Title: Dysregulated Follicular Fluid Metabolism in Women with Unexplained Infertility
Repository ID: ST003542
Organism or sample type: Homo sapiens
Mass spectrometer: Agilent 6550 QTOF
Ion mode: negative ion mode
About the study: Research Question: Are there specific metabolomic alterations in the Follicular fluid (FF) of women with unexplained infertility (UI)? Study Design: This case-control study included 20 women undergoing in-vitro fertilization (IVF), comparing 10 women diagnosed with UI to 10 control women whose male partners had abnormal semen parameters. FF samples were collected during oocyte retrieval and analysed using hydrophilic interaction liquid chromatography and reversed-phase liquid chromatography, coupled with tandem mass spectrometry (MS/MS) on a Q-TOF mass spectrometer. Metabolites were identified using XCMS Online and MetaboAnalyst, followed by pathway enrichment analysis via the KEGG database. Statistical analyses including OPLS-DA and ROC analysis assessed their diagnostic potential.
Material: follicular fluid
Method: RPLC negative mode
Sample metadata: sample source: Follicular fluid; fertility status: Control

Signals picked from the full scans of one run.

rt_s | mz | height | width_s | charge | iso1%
51 | 116.9244 | 6.0e3 | 37 | - | -
59 | 138.9163 | 1.5e4 | 10 | - | -
59 | 140.9134 | 1.2e4 | 11 | - | -
59 | 164.9222 | 6.3e3 | 7 | - | -
63 | 130.8852 | 7.5e4 | 10 | - | -
63 | 128.8879 | 7.3e4 | 10 | - | -
63 | 132.8824 | 3.1e4 | 10 | - | -
63 | 170.8285 | 2.3e4 | 10 | - | -
63 | 172.8261 | 1.8e4 | 10 | - | -
63 | 168.8314 | 1.5e4 | 10 | - | -
66 | 170.9396 | 9.6e4 | 15 | - | -
66 | 172.9361 | 2.6e4 | 15 | - | -
66 | 364.8696 | 2.1e4 | 15 | - | -
66 | 346.8089 | 2.0e4 | 18 | - | -
66 | 344.8125 | 1.7e4 | 12 | - | -
66 | 422.8278 | 1.6e4 | 12 | - | -
66 | 424.8248 | 1.5e4 | 12 | - | -
66 | 366.8664 | 1.4e4 | 12 | - | -
66 | 286.8552 | 1.2e4 | 12 | - | -
66 | 288.8510 | 1.1e4 | 12 | - | -
66 | 126.9501 | 8.8e3 | 15 | - | -
66 | 356.8384 | 8.1e3 | 15 | - | -
66 | 482.7809 | 6.2e3 | 12 | - | -
66 | 404.7671 | 5.6e3 | 12 | - | -
66 | 230.8946 | 5.5e3 | 12 | - | -
66 | 296.8831 | 5.3e3 | 15 | - | -
66 | 362.9325 | 5.1e3 | 19 | - | -
66 | 152.8789 | 5.0e3 | 28 | - | -
66 | 150.8816 | 5.0e3 | 29 | - | -
66 | 598.6956 | 4.9e3 | 12 | - | -
70 | 248.9552 | 4.5e5 | 15 | - | -
70 | 112.9821 | 1.6e5 | 19 | 1 | 2
70 | 154.9692 | 7.4e4 | 19 | 1 | 2
70 | 204.9649 | 3.6e4 | 19 | 1 | 3
70 | 536.8732 | 2.4e4 | 11 | - | -
74 | 237.0856 | 1.3e5 | 15 | 1 | 10
74 | 295.0428 | 4.5e4 | 15 | - | -
74 | 167.0162 | 3.8e4 | 15 | - | -
74 | 373.0578 | 1.5e4 | 11 | - | -
74 | 297.0392 | 1.5e4 | 15 | - | -
74 | 215.0265 | 9.4e3 | 22 | - | -
74 | 145.0571 | 9.1e3 | 15 | - | -
74 | 470.9130 | 7.8e3 | 15 | - | -
74 | 352.9996 | 6.7e3 | 15 | - | -
74 | 128.0313 | 6.5e3 | 15 | - | -
74 | 377.0780 | 6.3e3 | 22 | 1 | 18
74 | 146.9772 | 5.7e3 | 18 | - | -
74 | 410.9579 | 5.1e3 | 15 | - | -
74 | 412.9556 | 5.1e3 | 15 | - | -
78 | 144.9596 | 1.4e4 | 25 | - | -
78 | 129.0510 | 5.8e3 | 18 | - | -
78 | 354.9983 | 4.6e3 | 15 | - | -
85 | 187.0018 | 3.3e4 | 22 | 1 | 8
85 | 179.0521 | 1.3e4 | 22 | 1 | 7
85 | 234.8539 | 4.9e3 | 16 | - | -
88 | 245.0855 | 8.7e3 | 19 | 1 | 16
88 | 273.8198 | 7.9e3 | 16 | - | -
88 | 275.8172 | 7.5e3 | 15 | - | -
91 | 154.9089 | 5.6e3 | 18 | - | -
100 | 116.9240 | 7.0e3 | 137 | - | -
119 | 242.0736 | 4.3e4 | 17 | 1 | 8
119 | 292.0650 | 1.0e4 | 17 | 1 | 9
140 | 193.8095 | 7.2e3 | 419 | - | -
191 | 146.8617 | 7.0e3 | 380 | - | -
211 | 144.8648 | 7.5e3 | 384 | - | -
214 | 142.0613 | 8.3e3 | 53 | - | -
257 | 316.1248 | 6.8e4 | 15 | 1 | 14
257 | 374.0818 | 7.8e3 | 20 | 1 | 17
268 | 197.8026 | 1.5e5 | 419 | - | -
269 | 219.8392 | 7.8e3 | 232 | - | -
271 | 255.8148 | 5.4e3 | 193 | 1 | 12
277 | 195.8057 | 1.3e5 | 419 | - | -
277 | 199.7993 | 7.0e4 | 419 | - | -
279 | 201.7959 | 1.4e4 | 419 | - | -
281 | 397.1693 | 1.4e4 | 23 | 1 | 24
314 | 209.1484 | 4.2e3 | 18 | 1 | 20
319 | 257.8120 | 5.4e3 | 220 | - | -
325 | 383.1443 | 8.8e3 | 38 | - | -
340 | 421.1323 | 6.0e3 | 29 | - | -
341 | 374.2116 | 8.5e3 | 12 | 1 | 19
346 | 309.1623 | 5.4e3 | 24 | 1 | 21
349 | 221.8401 | 7.4e3 | 257 | - | -
358 | 293.1672 | 6.2e3 | 27 | - | -
361 | 223.8410 | 6.0e3 | 209 | - | -
362 | 347.2137 | 6.3e3 | 24 | 1 | 23
364 | 381.1292 | 9.0e3 | 45 | - | -
364 | 349.1026 | 6.0e3 | 47 | 1 | 24
367 | 329.2244 | 5.6e3 | 36 | 1 | 22
371 | 489.2324 | 1.4e4 | 20 | 1 | 31
371 | 525.2079 | 4.7e3 | 20 | 1 | 31
376 | 437.1267 | 4.5e3 | 20 | - | -
379 | 345.1975 | 9.7e3 | 27 | 1 | 22
379 | 491.2430 | 5.9e3 | 27 | 1 | 33
382 | 367.1510 | 3.7e5 | 41 | 1 | 19
382 | 413.1901 | 1.4e4 | 70 | - | -
382 | 487.2942 | 1.0e4 | 10 | 1 | 26
383 | 425.1070 | 1.7e4 | 43 | 1 | 23
385 | 497.2580 | 5.1e3 | 32 | - | -
388 | 620.2852 | 4.8e3 | 27 | 1 | 42
394 | 465.2379 | 5.0e3 | 30 | - | -
